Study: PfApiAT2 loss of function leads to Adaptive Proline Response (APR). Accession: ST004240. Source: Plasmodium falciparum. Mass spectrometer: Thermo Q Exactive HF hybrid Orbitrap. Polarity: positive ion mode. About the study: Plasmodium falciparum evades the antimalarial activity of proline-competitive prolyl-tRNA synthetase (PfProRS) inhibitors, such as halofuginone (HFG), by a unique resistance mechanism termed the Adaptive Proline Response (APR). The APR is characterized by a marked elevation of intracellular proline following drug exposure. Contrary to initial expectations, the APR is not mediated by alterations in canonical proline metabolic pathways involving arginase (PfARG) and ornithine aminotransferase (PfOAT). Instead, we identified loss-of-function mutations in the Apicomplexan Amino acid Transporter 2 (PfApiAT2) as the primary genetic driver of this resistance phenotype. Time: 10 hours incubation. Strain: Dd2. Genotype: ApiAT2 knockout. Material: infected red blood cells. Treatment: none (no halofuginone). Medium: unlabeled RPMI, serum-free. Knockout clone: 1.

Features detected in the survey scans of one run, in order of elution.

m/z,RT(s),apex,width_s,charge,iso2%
388.253,353,6.7e5,6,-,-
430.388,353,4.2e5,8,-,-
608.392,354,1.8e6,3,1,5
348.289,354,1.3e6,5,-,-
402.393,354,7.6e5,5,1,-
86.096,355,4.4e5,7,-,-
114.092,355,3.4e5,58,-,-
402.357,355,3.4e5,8,1,-
393.209,355,3.5e5,4,-,-
705.435,355,3.7e5,3,2,-
407.412,356,2.8e6,4,1,27
147.076,356,1.2e6,3,-,-
579.426,356,7.0e5,3,2,-
621.416,356,5.5e5,5,-,-
624.386,356,3.1e5,3,1,-
131.163,356,2.4e6,1,-,-
535.335,356,1.0e6,5,2,-
187.218,356,8.8e5,8,-,-
131.162,357,3.0e6,1,-,-
112.051,357,2.2e6,2,-,-
98.512,357,4.9e5,2,-,-
110.020,357,4.0e5,3,-,-
772.582,357,2.9e5,4,1,-
144.982,357,9.8e5,4,-,-
558.318,358,9.8e5,3,1,-
217.154,358,3.6e5,6,-,-
214.081,358,3.0e5,1,-,-
594.376,358,2.9e5,4,1,-
367.237,359,3.0e5,5,1,-
554.287,359,3.5e5,3,1,-
244.092,359,2.1e6,5,-,-
266.074,359,2.1e6,6,-,-
746.568,359,2.0e6,3,1,9
615.454,359,1.3e6,4,2,-
744.553,359,5.4e5,3,1,-
768.550,359,3.7e5,3,-,-
130.154,359,3.9e5,6,-,-
632.394,359,3.3e5,3,-,-
186.231,360,1.2e6,4,-,-
256.299,360,6.2e5,5,1,-
556.303,360,6.5e5,3,1,-
200.201,360,4.8e5,11,-,-
303.141,360,1.1e6,6,-,-
509.160,360,5.1e5,5,1,-
487.178,360,4.3e5,4,-,-
530.287,361,2.3e6,3,1,-
118.065,361,9.5e5,27,-,-
631.391,361,9.3e5,3,2,-
274.274,361,4.9e5,9,-,-
718.536,361,3.1e5,2,1,-
102.128,361,1.2e6,6,-,-
112.051,361,3.3e6,2,-,-
147.076,361,1.7e6,8,-,-
508.303,362,4.2e5,3,1,-
131.156,362,3.3e5,6,-,-
102.128,362,1.2e6,2,-,-
187.218,362,5.4e5,3,-,-
186.230,362,9.4e5,9,-,-
353.222,363,3.4e5,5,-,-
124.087,363,1.7e6,2,-,-
214.079,363,3.5e5,9,-,-
132.166,363,2.9e5,8,-,-
230.140,364,2.2e6,15,1,-
298.310,364,8.8e5,18,-,-
203.139,364,7.1e5,7,-,-
601.439,364,6.5e5,3,2,-
83.060,364,7.2e5,5,-,-
580.360,364,4.1e5,6,-,-
104.107,364,4.2e5,1,-,-
137.046,364,3.6e5,1,-,-
144.982,365,2.4e6,2,-,-
124.087,365,1.8e6,2,-,-
102.128,365,1.4e6,3,-,-
557.347,365,9.8e5,3,2,-
230.275,365,6.0e5,5,-,-
190.992,365,3.3e5,22,-,-
146.980,366,1.8e6,2,-,-
638.470,366,3.4e5,4,-,-
159.969,366,1.2e6,5,-,-
98.512,366,5.4e5,3,-,-
187.218,366,4.9e5,3,-,-
131.930,366,4.0e5,4,-,-
83.060,367,1.0e6,4,-,-
186.214,367,1.0e6,15,-,-
130.155,367,3.6e5,3,-,-
214.079,367,3.5e5,21,-,-
104.107,367,3.5e5,2,-,-
250.079,367,1.2e6,5,1,-
637.467,367,1.1e6,4,2,-
146.980,367,2.6e6,1,-,-
477.170,367,3.7e5,3,-,-
455.188,368,2.8e6,2,1,3
287.146,368,2.8e6,5,1,-
259.282,368,7.2e5,5,-,-
653.405,368,6.0e5,4,2,-
147.076,368,2.0e6,9,-,-
124.087,368,2.0e6,2,-,-
697.210,368,1.6e6,1,1,-
228.098,368,1.4e6,4,-,-
137.046,368,1.0e6,1,-,-
187.218,368,3.9e5,1,-,-
118.065,368,8.2e5,5,-,-
121.966,368,6.8e5,7,-,-
186.230,368,6.6e5,6,-,-
123.964,369,3.6e5,7,-,-
103.956,369,6.1e5,7,-,-
187.144,369,4.1e5,6,-,-
437.235,369,3.1e5,5,1,-
83.060,369,1.2e6,2,-,-
105.954,369,3.2e5,6,-,-
131.162,370,2.6e6,5,-,-
432.280,370,5.4e5,5,1,-
124.087,370,2.0e6,3,-,-
187.218,370,3.6e5,10,-,-
623.451,371,5.9e5,4,2,-
369.383,372,1.3e6,4,1,-
126.022,372,4.2e5,6,-,-
83.060,373,1.3e6,3,1,-
490.279,373,5.8e5,5,1,-
530.324,373,4.8e5,3,1,-
466.329,373,3.3e5,3,1,-
579.361,373,6.7e5,3,2,-
196.169,374,1.4e6,296,-,-
659.480,374,1.0e6,3,2,-
124.087,374,1.8e6,1,-,-
528.308,374,4.9e5,3,1,-
172.956,374,1.6e6,1,-,-
131.930,374,1.1e6,1,-,-
118.065,374,8.1e5,3,-,-
98.512,374,5.4e5,1,-,-
174.953,374,4.5e5,1,-,-
127.073,374,4.2e5,4,-,-
113.964,374,4.1e5,2,-,-
149.940,374,3.8e5,2,-,-
223.988,374,3.6e5,7,-,-
143.959,374,3.5e5,1,-,-
133.927,374,3.2e5,2,-,-
147.076,374,1.9e6,6,-,-
137.046,374,9.6e5,1,-,-
101.071,374,7.2e5,25,-,-
356.242,375,7.8e5,5,1,-
502.292,375,1.5e6,3,1,-
186.230,375,7.2e5,4,-,-
272.258,375,3.3e5,14,1,-
675.417,375,4.3e5,3,2,-
152.056,376,1.2e6,2,-,-
697.210,376,1.0e6,1,1,34
104.107,376,6.4e5,1,-,-
711.200,376,5.6e5,1,1,33
338.341,376,5.4e5,1,-,-
184.073,376,5.1e5,3,-,-
300.325,376,4.0e5,21,-,-
228.195,376,3.2e5,1,-,-
651.145,376,2.9e5,2,-,-
131.930,376,3.3e5,2,-,-
141.958,376,2.8e6,2,-,-
480.308,377,6.8e5,3,1,-
137.046,378,2.0e6,1,-,-
697.210,378,9.7e5,1,-,-
101.071,378,7.3e5,1,-,-
711.201,378,6.4e5,1,1,-
152.056,378,5.6e5,2,-,-
104.107,378,5.3e5,2,-,-
186.215,378,7.8e5,7,-,-
645.465,378,5.2e5,4,2,-
107.070,378,3.6e5,59,-,-
121.966,378,2.9e5,5,-,-
494.290,379,3.2e5,4,-,-
483.327,379,3.0e5,3,1,-
482.324,380,1.3e6,3,-,-
146.980,380,1.2e6,4,-,-
101.071,380,7.8e5,2,-,-
187.218,381,2.9e5,2,-,-
83.060,381,1.5e6,10,-,-
146.165,381,9.2e5,11,-,-
681.493,381,7.1e5,4,2,-
711.200,381,6.7e5,2,1,-
186.230,381,6.5e5,8,-,-
137.046,381,5.9e5,1,-,-
407.412,381,1.0e6,1,1,27
108.081,381,9.0e5,9,-,-
118.065,381,8.3e5,4,-,-
247.166,381,3.5e5,22,-,-
80.948,381,3.2e5,3,-,-
172.956,381,5.7e5,1,-,-
131.930,381,3.6e5,1,-,-
98.512,381,3.1e5,2,-,-
601.876,381,2.9e5,4,-,-
139.963,382,2.9e5,1,-,-
101.071,382,1.1e6,3,-,-
601.374,382,3.9e5,4,1,-
187.218,383,3.2e5,2,-,-
83.060,383,1.4e6,3,-,-
186.213,383,5.7e5,7,-,-
137.046,383,3.4e5,1,-,-
144.138,384,3.3e5,18,-,-
454.292,384,1.1e6,3,1,4
307.274,384,4.2e5,4,-,-
144.982,384,2.0e6,3,-,-
181.026,385,6.5e5,2,-,-
187.218,385,3.2e5,2,-,-
667.478,385,3.8e5,4,1,-
165.113,385,1.3e6,17,-,-
146.154,385,8.8e5,16,-,-
118.065,385,8.4e5,7,-,-
163.133,385,1.6e6,57,-,-
476.306,385,4.6e5,5,-,-
159.969,386,1.4e6,1,-,-
101.071,386,1.4e6,3,-,-
83.060,386,1.4e6,2,-,-
172.956,386,8.0e5,1,-,-
131.930,386,4.6e5,1,-,-
98.512,386,3.7e5,1,-,-
113.964,386,3.2e5,2,-,-
144.982,387,1.9e6,5,-,-
181.026,387,8.2e5,5,-,-
146.980,387,7.6e5,2,-,-
186.230,387,5.8e5,7,-,-
285.290,387,5.2e5,4,1,-
125.107,387,5.0e5,2,-,-
703.506,388,5.1e5,4,2,-
83.060,388,1.4e6,6,-,-
146.154,388,7.6e5,4,-,-
186.214,388,6.4e5,10,-,-
104.107,388,6.1e5,4,1,-
125.107,388,5.6e5,4,1,-
98.512,388,4.0e5,1,-,-
118.086,388,4.0e5,19,-,-
224.011,388,3.2e5,1,-,-
146.980,388,8.2e5,7,-,-
186.215,388,6.4e5,3,-,-
143.154,389,2.9e5,26,-,-
163.133,389,1.5e6,1,-,-
102.128,389,3.0e6,17,-,-
171.149,389,1.1e6,6,-,-
186.231,389,5.3e5,2,-,-
131.930,389,4.4e5,1,-,-
98.512,389,3.2e5,1,-,-
138.995,389,2.9e5,1,-,-
101.071,390,2.2e6,6,1,-
156.138,390,5.5e5,6,1,-
100.112,390,3.2e5,32,-,-
158.154,390,3.2e5,34,1,-
623.387,390,3.6e5,3,2,-
75.100,391,7.1e5,8,-,-
87.055,391,3.6e5,7,-,-
116.107,391,3.3e5,13,-,-
711.200,391,3.0e5,1,-,-
80.948,391,3.0e5,1,-,-
369.084,391,4.3e5,14,-,-
214.081,391,3.9e5,12,-,-
214.080,392,3.6e5,35,-,-
164.092,392,4.8e5,12,-,-
780.632,392,3.2e5,4,-,-
794.604,393,2.5e6,6,1,-
102.128,393,1.6e6,3,-,-
508.290,393,1.8e6,4,1,6
792.588,393,1.5e6,3,1,-
790.573,393,7.0e5,3,1,-
92.730,393,3.1e5,2,-,-
90.176,393,4.8e5,4,-,-
780.588,394,3.0e5,3,1,-
93.068,394,6.6e5,2,-,-
92.732,394,8.4e5,4,-,-
90.064,394,7.8e5,3,-,-
89.953,394,7.8e5,2,-,-
92.844,394,4.1e5,4,-,-
90.175,394,3.8e5,1,-,-
155.154,394,3.7e5,6,-,-
92.731,394,3.3e5,5,-,-
766.572,395,2.8e6,3,1,-
92.956,395,1.4e6,3,-,-
92.954,395,5.3e5,3,-,-
90.065,395,2.0e6,5,-,-
90.177,395,9.8e5,4,-,-
114.066,395,7.9e5,4,-,-
93.068,395,6.6e5,2,-,-
454.388,395,3.3e5,4,1,-
89.953,395,1.1e6,2,-,-
144.982,395,7.8e5,5,-,-
89.618,396,8.6e5,3,-,-
89.951,396,4.5e5,1,-,-
764.557,396,4.3e5,4,1,-
89.616,396,3.6e5,3,-,-
474.357,396,3.5e5,4,1,-
796.619,396,1.1e6,4,1,10
89.729,396,4.3e5,3,-,-
778.571,396,3.1e5,4,-,-
796.582,397,2.9e6,3,1,-
89.842,397,2.4e6,5,-,-
89.840,397,1.1e6,4,-,-
752.556,397,5.1e5,3,-,-
90.289,397,5.1e5,2,-,-
770.603,397,8.4e5,3,1,-
772.619,397,4.9e5,3,1,-
87.397,397,3.4e5,1,-,-
188.070,397,2.2e6,4,1,-
89.953,397,1.2e6,2,-,-
140.143,397,2.9e5,5,-,-
205.097,397,2.4e6,3,1,-
86.951,397,2.3e6,3,-,-
794.567,397,1.9e6,4,1,-
768.588,397,1.7e6,4,1,-
86.949,397,1.0e6,2,-,-
87.062,397,9.6e5,2,-,-
87.175,397,6.8e5,2,-,-
90.289,397,5.6e5,2,-,-
87.061,397,4.0e5,2,-,-
448.341,397,3.0e5,3,-,-
74.096,398,3.1e6,3,-,-
798.598,398,1.6e6,5,-,-
86.950,398,1.0e6,4,-,-
86.727,398,7.2e5,3,-,-
792.552,398,4.2e5,2,-,-
758.603,398,4.0e5,3,1,-
86.838,398,3.2e5,3,-,-
87.622,398,2.1e6,3,-,-
87.733,398,9.4e5,4,-,-
87.733,398,3.4e5,2,-,-
786.658,398,3.1e5,2,-,-
87.510,398,1.2e6,3,-,-
450.357,399,4.7e5,3,1,-
799.602,399,7.2e5,4,-,-
87.062,399,5.6e5,3,-,-
778.537,399,4.5e5,3,1,-
744.589,399,2.9e6,4,1,14
742.573,399,2.0e6,4,1,-
87.397,399,1.7e6,2,-,-
768.551,399,4.9e5,7,1,-
87.510,400,2.0e6,3,-,-
87.175,400,2.0e6,4,-,-
87.734,400,1.9e6,3,-,-
87.173,400,5.6e5,3,-,-
740.557,400,4.3e5,3,1,-
87.846,400,4.1e5,4,-,-
87.621,400,1.5e6,4,-,-
87.286,400,8.6e5,4,-,-
84.507,401,1.9e6,1,-,-
730.573,401,1.5e6,4,1,-
86.065,401,5.4e5,4,-,-
728.557,401,3.5e5,3,1,-
84.283,402,2.3e6,5,-,-
770.567,402,1.3e6,5,-,-
716.557,402,5.6e5,3,1,-
84.618,403,2.2e6,3,-,-
84.731,403,1.5e6,2,-,-
190.144,403,8.1e5,5,2,-
758.496,403,5.2e5,4,-,-
190.395,403,4.0e5,5,-,-
771.570,403,5.8e5,5,-,-
84.283,404,1.2e6,3,-,-
414.357,404,5.3e5,5,1,-
84.731,404,1.1e6,2,-,-
81.392,405,7.0e5,1,-,-
84.060,405,6.7e5,4,-,-
84.394,405,4.6e5,3,-,-
424.341,405,3.5e5,4,-,-
81.505,405,1.0e6,1,-,-
82.951,406,1.0e6,3,-,-
83.062,406,4.3e5,3,-,-
184.073,406,2.4e6,12,-,-
74.096,406,1.9e6,2,-,-
81.728,406,1.0e6,2,-,-
81.505,407,1.7e6,2,-,-
81.392,407,1.6e6,2,-,-
81.729,407,1.5e6,2,-,-
742.536,407,1.2e6,4,1,-
81.170,407,5.5e5,3,-,-
754.534,407,1.9e6,4,1,-
81.616,407,1.4e6,2,-,-
81.504,407,5.6e5,2,-,-
81.727,407,5.5e5,1,-,-
793.615,407,5.5e5,3,-,-
690.541,407,3.8e5,2,-,-
716.520,407,3.1e5,3,-,-
81.840,407,3.1e5,1,-,-
78.502,407,1.7e6,2,-,-
80.060,407,6.9e5,3,-,-
78.502,407,6.6e5,1,-,-
78.614,408,7.8e5,2,-,-
791.598,408,6.9e5,3,1,-
231.116,408,5.5e5,103,-,-
794.618,408,3.7e5,2,-,-
788.543,408,3.4e5,3,1,-
78.503,408,2.3e6,2,-,-
137.045,408,7.2e5,1,-,-
164.092,408,4.9e5,3,-,-
78.279,408,4.6e5,3,-,-
772.546,408,4.2e5,3,1,-
128.131,408,2.1e6,1,-,-
765.584,408,1.1e6,3,1,-
774.561,408,9.1e5,5,1,-
726.503,408,5.2e5,3,1,-
798.562,408,4.9e5,4,-,-
398.326,408,4.8e5,3,1,-
702.505,408,3.8e5,3,1,-
147.076,409,1.6e6,2,-,-
72.081,409,5.4e5,6,-,-
690.505,409,3.4e5,3,1,-
101.071,409,1.1e6,2,-,-
